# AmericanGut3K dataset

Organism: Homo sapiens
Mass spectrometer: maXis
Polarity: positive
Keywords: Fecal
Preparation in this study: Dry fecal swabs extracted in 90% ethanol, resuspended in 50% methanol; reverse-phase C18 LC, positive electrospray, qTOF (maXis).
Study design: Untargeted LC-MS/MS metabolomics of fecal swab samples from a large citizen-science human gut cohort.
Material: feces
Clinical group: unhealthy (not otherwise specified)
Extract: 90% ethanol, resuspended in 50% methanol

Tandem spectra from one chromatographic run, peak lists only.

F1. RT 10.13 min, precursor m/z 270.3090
(135.0013, 100)
(116.0234, 91)
(184.8857, 79)
(113.0599, 70)
(236.9743, 70)

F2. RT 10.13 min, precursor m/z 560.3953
(515.3229, 100)
(132.9857, 82)
(557.5137, 71)
(314.1649, 64)
(458.2834, 62)
(118.0693, 53)
(124.0838, 51)
(391.1561, 44)
(510.4473, 44)
(158.9641, 40)

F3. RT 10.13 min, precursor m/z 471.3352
(471.3301, 100)
(378.8455, 11)
(268.9186, 9)
(131.0832, 8)
(163.9058, 7)
(258.0132, 7)
(107.9696, 7)
(424.8221, 7)
(432.9568, 6)
(165.1291, 6)

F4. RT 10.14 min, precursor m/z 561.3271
(559.3795, 100)
(561.3234, 82)
(559.5128, 26)
(457.2799, 8)
(515.3228, 7)
(282.2833, 7)
(310.3169, 6)
(480.3202, 6)
(479.3265, 6)
(335.7712, 5)

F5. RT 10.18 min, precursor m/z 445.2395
(445.2392, 100)
(443.3329, 36)
(399.2260, 13)
(341.1965, 7)
(243.1152, 6)
(107.9615, 5)
(81.0721, 5)
(113.0618, 5)
(441.9958, 5)
(165.0939, 4)

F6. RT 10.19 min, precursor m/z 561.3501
(559.3832, 100)
(559.5284, 37)
(515.3203, 24)
(457.2817, 11)
(559.3110, 9)
(516.3250, 8)
(311.2912, 7)
(310.3083, 7)
(158.9600, 6)
(513.3432, 6)

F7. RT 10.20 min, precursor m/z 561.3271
(561.3254, 100)
(559.3807, 63)
(559.5196, 31)
(515.3218, 11)
(516.3162, 10)
(242.2769, 8)
(457.2842, 8)
(310.3087, 7)
(558.3696, 6)
(558.5320, 5)

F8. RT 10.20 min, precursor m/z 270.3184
(270.3157, 100)
(228.7709, 10)
(126.1030, 8)
(197.0819, 6)
(184.2010, 5)

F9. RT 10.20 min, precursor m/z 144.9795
(121.9664, 100)
(131.9626, 34)
(144.9819, 20)
(123.9677, 4)
(128.9565, 3)

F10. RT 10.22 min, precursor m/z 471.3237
(471.3283, 100)
(438.4156, 7)
(137.1273, 6)
(131.0006, 6)
(404.8127, 6)
(303.0700, 6)
(91.9813, 5)
(335.4051, 5)
(147.1154, 5)
(284.1502, 5)

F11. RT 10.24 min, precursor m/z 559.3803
(559.3821, 100)
(311.2966, 20)
(515.3294, 18)
(557.5352, 12)
(556.3432, 11)
(87.0472, 10)
(124.0858, 9)
(516.3130, 9)
(364.3315, 8)
(557.3621, 7)

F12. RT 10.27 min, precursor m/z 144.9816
(121.9652, 100)
(131.9615, 35)
(144.9825, 27)
(100.1120, 5)
(103.9545, 3)
(122.9705, 3)

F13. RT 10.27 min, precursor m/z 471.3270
(471.3300, 100)
(469.3133, 12)
(201.1269, 7)
(453.2272, 7)
(243.9470, 7)
(469.3570, 7)
(260.1081, 5)
(207.1502, 5)
(405.9720, 5)
(189.1534, 5)

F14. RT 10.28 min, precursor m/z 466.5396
(466.5356, 100)
(463.3121, 12)
(267.1427, 11)
(423.3375, 9)
(244.0851, 8)
(183.2095, 7)
(205.1031, 7)
(396.3462, 7)
(398.2070, 7)
(124.9373, 7)

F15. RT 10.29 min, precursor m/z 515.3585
(515.3543, 100)
(513.3153, 8)
(344.9956, 7)
(139.0702, 6)
(226.9353, 6)
(299.0680, 6)
(513.3743, 6)
(221.1363, 6)
(469.3130, 6)
(184.8896, 5)

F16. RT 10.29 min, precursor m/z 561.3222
(561.3196, 100)
(559.3790, 72)
(559.5143, 17)
(282.2802, 12)
(90.9745, 7)
(559.3001, 6)
(118.9734, 5)
(132.9870, 4)
(89.0572, 4)
(532.3535, 4)

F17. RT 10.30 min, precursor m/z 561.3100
(559.3816, 100)
(559.5207, 59)
(282.2794, 13)
(515.3351, 11)
(211.9330, 9)
(312.3052, 9)
(513.3796, 7)
(516.6005, 7)
(253.1010, 6)
(299.3111, 6)

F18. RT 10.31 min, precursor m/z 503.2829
(503.2809, 100)
(457.2792, 9)
(501.3763, 6)
(217.0854, 5)
(168.0780, 5)
(247.1691, 4)
(501.2917, 4)
(80.9454, 4)
(501.2336, 3)
(482.4158, 3)

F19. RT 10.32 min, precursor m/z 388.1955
(388.1985, 100)
(341.1944, 95)
(318.9970, 43)
(283.1588, 36)
(117.9580, 33)
(386.2560, 29)
(133.0871, 26)
(119.0895, 25)
(175.0991, 22)
(386.3630, 21)

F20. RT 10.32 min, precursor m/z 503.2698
(501.3395, 100)
(457.2772, 77)
(399.2355, 34)
(341.1921, 34)
(436.1898, 26)
(131.0717, 25)
(133.0854, 24)
(437.2029, 22)
(401.1943, 17)
(500.3538, 17)

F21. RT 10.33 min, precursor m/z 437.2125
(98.9847, 100)
(435.1867, 6)
(435.2130, 6)
(315.1624, 5)
(83.0859, 4)
(116.9930, 4)
(368.9559, 4)
(133.0826, 4)
(144.9697, 4)
(267.1824, 4)

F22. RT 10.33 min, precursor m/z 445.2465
(445.2420, 100)
(443.3395, 29)
(443.3005, 21)
(399.2409, 14)
(360.0340, 11)
(415.8063, 7)
(88.0434, 7)
(167.0654, 7)
(443.1828, 6)
(400.2457, 5)

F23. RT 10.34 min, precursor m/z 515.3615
(479.3250, 100)
(292.2254, 94)
(469.3259, 91)
(475.8103, 91)
(411.2734, 83)
(87.0441, 80)
(513.3442, 80)
(427.2772, 74)
(472.9700, 74)
(227.2020, 71)

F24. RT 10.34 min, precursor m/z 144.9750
(121.9656, 100)
(131.9596, 17)
(132.9651, 2)

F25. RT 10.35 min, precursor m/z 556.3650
(87.0434, 100)
(554.4281, 54)
(553.3669, 53)
(311.2903, 52)
(133.0874, 46)
(554.4012, 37)
(554.2953, 30)
(125.1355, 26)
(342.9821, 26)
(187.0487, 25)

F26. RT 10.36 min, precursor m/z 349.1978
(347.3188, 100)
(80.9515, 73)
(292.1567, 61)
(319.6663, 61)
(347.1677, 56)
(156.0058, 51)
(247.1952, 51)
(291.1128, 46)
(346.9699, 46)
(347.1347, 39)

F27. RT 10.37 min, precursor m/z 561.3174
(559.3799, 100)
(559.5226, 87)
(517.3262, 11)
(282.2758, 8)
(339.9477, 6)
(407.3597, 6)
(101.0482, 6)
(515.3050, 6)
(523.0246, 6)
(310.3042, 5)

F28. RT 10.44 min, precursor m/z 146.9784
(123.9652, 100)
(133.9594, 39)
(146.9800, 38)
(123.9403, 9)
(124.9664, 8)
(122.9712, 4)

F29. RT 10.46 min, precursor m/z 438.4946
(98.9844, 100)
(87.0453, 49)
(379.1954, 43)
(198.0186, 42)
(436.2201, 33)
(236.2024, 32)
(116.9936, 31)
(175.1365, 27)

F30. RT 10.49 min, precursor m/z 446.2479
(446.2436, 100)
(399.2453, 46)
(443.3525, 32)
(421.9658, 27)
(299.0569, 18)
(443.3152, 18)
(444.3296, 18)
(385.3252, 17)
(443.0372, 17)
(264.9239, 16)

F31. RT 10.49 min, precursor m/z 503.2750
(501.3775, 100)
(501.3386, 85)
(458.2755, 61)
(501.3021, 49)
(457.2728, 48)
(255.1425, 37)
(198.0753, 32)
(304.2867, 31)
(80.9503, 30)
(302.9685, 30)

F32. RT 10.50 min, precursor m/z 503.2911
(501.3536, 100)
(457.2667, 64)
(437.1817, 41)
(458.2975, 41)
(436.9925, 37)
(399.2617, 35)
(167.0716, 34)
(168.0713, 34)
(150.0687, 26)
(353.2228, 24)

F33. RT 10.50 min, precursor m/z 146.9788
(123.9647, 100)
(133.9583, 60)
(146.9801, 47)
(123.9425, 11)

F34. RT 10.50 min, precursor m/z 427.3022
(427.3026, 100)
(197.0674, 7)
(246.9994, 5)
(340.3351, 5)
(387.2478, 5)
(256.9005, 4)
(321.2022, 4)
(425.3805, 4)
(425.2858, 4)
(217.0876, 3)
